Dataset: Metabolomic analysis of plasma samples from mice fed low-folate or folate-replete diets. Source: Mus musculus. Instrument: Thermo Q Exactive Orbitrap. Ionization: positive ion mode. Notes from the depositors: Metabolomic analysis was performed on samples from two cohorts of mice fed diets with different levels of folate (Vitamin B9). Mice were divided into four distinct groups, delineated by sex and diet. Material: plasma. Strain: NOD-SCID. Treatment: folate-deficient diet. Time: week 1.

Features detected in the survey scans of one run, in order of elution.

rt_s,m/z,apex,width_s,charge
131,135.117,3.9e5,32,-
131,193.134,3.7e5,25,-
131,207.124,3.7e5,18,-
131,167.107,3.5e5,7,-
131,240.159,2.6e5,5,-
132,176.092,9.7e5,10,-
132,288.217,9.0e5,5,-
132,200.092,8.8e5,13,-
132,209.117,6.2e5,6,-
132,135.144,5.4e5,8,-
132,189.113,4.9e5,17,-
132,84.044,4.4e5,14,-
132,382.271,4.1e5,7,-
132,92.008,4.0e5,5,-
132,287.233,3.7e5,3,-
132,574.316,2.6e5,8,-
132,92.044,1.7e5,13,-
133,172.097,6.3e5,23,-
133,373.274,4.5e5,6,-
133,223.169,2.5e5,12,-
133,98.984,2.1e5,8,-
135,168.065,5.4e5,13,-
135,91.971,2.8e5,12,-
135,92.045,2.7e5,11,-
135,567.325,2.4e5,7,-
135,795.606,2.1e5,14,-
135,571.358,2.1e5,12,-
135,91.970,1.8e5,16,-
136,835.073,6.3e5,20,3
136,829.419,5.5e5,9,-
136,797.586,1.7e5,33,-
137,208.097,6.8e5,27,-
137,820.583,2.5e5,15,-
137,905.592,1.9e5,32,-
137,492.235,1.8e5,6,-
137,213.113,1.6e5,110,-
137,227.139,1.4e5,20,-
138,212.149,1.0e6,15,-
138,194.085,3.2e5,22,-
138,205.086,2.1e5,42,-
138,229.199,1.6e5,33,-
138,829.551,1.2e5,8,-
139,240.084,4.7e5,26,-
139,217.105,3.0e5,7,-
139,146.060,2.5e5,8,-
139,171.076,1.9e5,18,-
139,447.347,1.3e5,14,-
139,218.085,1.3e5,15,-
139,180.102,1.2e5,12,-
139,594.376,1.1e5,23,-
139,508.376,1.0e5,13,-
140,176.128,9.4e5,14,-
140,212.105,2.9e5,12,-
140,162.091,2.7e5,22,-
140,164.084,2.1e5,7,-
140,184.060,2.1e5,11,-
140,87.286,1.9e5,5,-
140,237.911,1.3e5,6,-
140,112.076,1.2e5,32,-
140,768.552,1.2e5,25,-
140,600.333,1.1e5,7,-
142,166.086,6.3e5,26,-
142,84.508,5.7e5,12,-
142,251.150,4.0e5,18,-
142,279.134,3.0e5,22,-
142,621.564,1.9e5,11,-
142,172.153,1.5e5,16,-
142,816.641,1.4e5,6,-
142,370.354,1.4e5,11,-
142,429.373,1.2e5,12,-
142,902.393,1.2e5,18,-
142,212.013,1.2e5,9,-
142,730.536,1.2e5,7,-
143,271.238,3.6e5,21,-
143,184.133,2.2e5,18,-
143,887.562,1.8e5,45,-
143,124.043,1.8e5,11,-
143,602.348,1.5e5,33,-
143,790.575,1.0e5,9,-
144,174.112,6.3e5,23,-
144,338.341,1.9e5,46,-
144,87.623,1.7e5,32,-
144,635.157,1.6e5,14,-
144,220.206,1.5e5,35,-
144,820.619,1.2e5,14,-
145,237.196,2.6e5,47,-
145,746.569,1.5e5,41,-
145,218.097,1.2e5,11,-
145,742.573,9.1e4,8,-
146,332.331,7.1e5,46,-
146,176.038,1.4e5,12,-
146,190.086,1.3e5,13,-
147,864.575,1.9e5,12,1
147,346.310,1.7e5,28,-
147,212.015,1.1e5,8,-
147,166.053,1.1e5,9,-
149,212.106,3.2e5,39,-
149,252.144,1.4e5,19,-
149,165.102,1.4e5,15,-
149,212.081,1.3e5,25,-
149,638.570,1.2e5,8,-
149,775.600,1.1e5,14,-
150,181.026,8.4e5,11,-
150,146.118,2.4e5,19,-
150,212.177,1.6e5,48,-
150,198.053,1.4e5,8,-
150,98.984,1.2e5,6,-
150,785.647,9.9e4,16,-
150,228.123,9.8e4,22,-
151,87.287,1.8e5,11,-
151,222.053,1.5e5,7,-
151,192.131,1.2e5,8,-
152,169.097,6.6e5,14,-
152,91.054,3.1e5,14,-
152,193.159,1.5e5,30,-
152,353.207,1.3e5,21,-
152,284.295,1.2e5,47,-
152,729.589,1.2e5,16,-
153,212.087,3.1e5,11,-
153,156.102,2.0e5,31,-
153,154.097,1.2e5,14,-
153,155.070,8.8e4,9,-
153,134.071,8.0e4,12,-
154,85.076,5.6e5,7,-
154,103.087,2.6e5,6,-
154,110.071,2.4e5,32,-
154,119.086,1.1e5,26,-
154,271.166,9.5e4,12,-
156,84.508,4.9e5,26,-
156,87.175,3.4e5,6,-
156,205.090,2.7e5,34,-
156,570.354,2.2e5,11,-
156,116.016,1.7e5,22,-
156,87.286,1.5e5,7,-
156,520.300,1.3e5,7,-
156,131.090,1.1e5,8,-
156,183.113,1.1e5,8,-
156,837.547,9.3e4,8,-
156,151.087,8.8e4,33,-
157,198.185,1.6e5,11,-
157,124.076,9.8e4,9,-
158,90.063,2.7e5,7,-
158,85.064,1.6e5,15,-
158,180.175,1.6e5,11,-
158,149.060,1.3e5,28,-
158,115.075,1.2e5,12,-
158,314.180,1.1e5,14,-
158,818.604,1.1e5,8,-
158,795.572,9.6e4,8,-
158,135.143,9.5e4,7,-
159,91.054,5.6e5,17,-
159,152.071,2.6e5,34,-
159,251.037,2.4e5,15,-
159,143.082,1.6e5,89,-
159,801.618,1.3e5,29,-
159,420.332,8.7e4,11,-
160,195.084,5.0e5,29,-
160,227.139,1.3e5,11,-
160,244.155,1.1e5,11,-
160,199.108,1.1e5,9,-
162,160.097,2.4e5,32,-
162,226.107,1.2e5,9,-
162,250.988,1.2e5,28,-
162,136.100,1.2e5,20,-
163,146.060,1.3e5,6,-
163,176.038,8.9e4,11,-
164,132.102,9.1e5,14,-
164,92.732,1.7e5,11,-
164,89.842,1.4e5,14,-
164,169.086,1.2e5,23,-
164,136.076,1.1e5,7,-
164,838.558,9.9e4,11,-
164,135.066,9.7e4,11,-
165,212.084,3.7e5,46,-
165,88.039,1.5e5,34,-
165,791.623,1.2e5,30,-
165,116.034,8.4e4,6,-
167,245.095,6.3e5,20,-
167,76.039,5.9e5,29,-
167,85.065,4.4e5,11,-
167,131.070,2.5e5,15,-
167,176.071,1.5e5,34,-
167,314.180,1.5e5,25,-
167,179.093,1.4e5,18,-
167,109.076,1.3e5,26,-
167,183.113,1.2e5,11,-
167,211.108,1.2e5,12,-
167,129.066,1.1e5,15,-
167,115.075,1.1e5,37,-
167,275.106,1.1e5,27,-
167,401.247,9.9e4,20,-
167,175.098,9.3e4,17,-
167,98.060,7.8e4,9,-
169,226.068,6.1e5,31,-
169,116.071,6.1e5,30,-
169,127.039,4.4e5,11,-
169,111.055,2.5e5,190,-
169,86.096,1.5e5,35,-
169,836.544,1.5e5,73,-
169,768.552,1.0e5,13,-
